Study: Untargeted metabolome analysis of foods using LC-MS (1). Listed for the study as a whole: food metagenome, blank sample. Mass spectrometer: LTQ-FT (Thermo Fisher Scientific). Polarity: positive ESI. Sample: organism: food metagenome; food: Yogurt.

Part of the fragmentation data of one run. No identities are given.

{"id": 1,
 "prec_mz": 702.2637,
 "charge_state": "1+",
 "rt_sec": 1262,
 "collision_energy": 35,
 "ms2": {"459.389": 268, "580.110": 746, "587.780": 1000, "685.374": 601, "686.571": 593}}

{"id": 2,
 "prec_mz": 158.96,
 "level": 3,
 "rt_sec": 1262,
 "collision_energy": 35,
 "ms2": {"84.925": 1000}}

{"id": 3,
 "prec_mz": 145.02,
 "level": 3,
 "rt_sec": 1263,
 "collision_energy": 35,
 "ms2": {"84.785": 1000}}

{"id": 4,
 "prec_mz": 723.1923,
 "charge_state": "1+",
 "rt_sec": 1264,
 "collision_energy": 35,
 "ms2": {"382.437": 1000, "528.896": 944}}

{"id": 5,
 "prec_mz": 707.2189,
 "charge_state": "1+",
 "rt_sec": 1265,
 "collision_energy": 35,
 "ms2": {"365.201": 1000, "366.362": 420, "491.082": 122, "527.576": 51, "585.182": 50}}

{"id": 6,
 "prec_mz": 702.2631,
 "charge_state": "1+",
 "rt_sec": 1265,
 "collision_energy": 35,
 "ms2": {"446.054": 200, "484.277": 327, "491.755": 375, "532.761": 948, "561.352": 195, "581.106": 561, "587.550": 1000, "657.235": 159, "686.611": 636}}

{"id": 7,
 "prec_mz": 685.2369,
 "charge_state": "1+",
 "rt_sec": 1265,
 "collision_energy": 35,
 "ms2": {"361.512": 510, "626.896": 418, "637.460": 1000}}

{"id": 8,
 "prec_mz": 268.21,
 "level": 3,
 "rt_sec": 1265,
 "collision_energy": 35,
 "ms2": {"212.077": 1000, "252.220": 36}}

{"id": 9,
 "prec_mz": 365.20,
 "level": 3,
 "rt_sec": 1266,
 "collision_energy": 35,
 "ms2": {"203.218": 490, "304.995": 1000, "306.220": 192, "347.207": 337, "348.176": 192}}

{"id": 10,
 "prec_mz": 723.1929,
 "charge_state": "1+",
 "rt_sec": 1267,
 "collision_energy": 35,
 "ms2": {"381.353": 303, "455.232": 981, "465.953": 1000, "591.139": 941}}

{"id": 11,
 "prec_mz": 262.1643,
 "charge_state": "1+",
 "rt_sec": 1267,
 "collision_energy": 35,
 "ms2": {"84.934": 429, "144.931": 1000, "184.986": 115, "204.018": 41, "244.262": 72}}

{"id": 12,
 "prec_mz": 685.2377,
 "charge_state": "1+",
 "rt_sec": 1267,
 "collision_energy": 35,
 "ms2": {"469.447": 157, "480.163": 96, "528.928": 1000, "603.506": 204, "626.862": 426, "650.090": 167}}
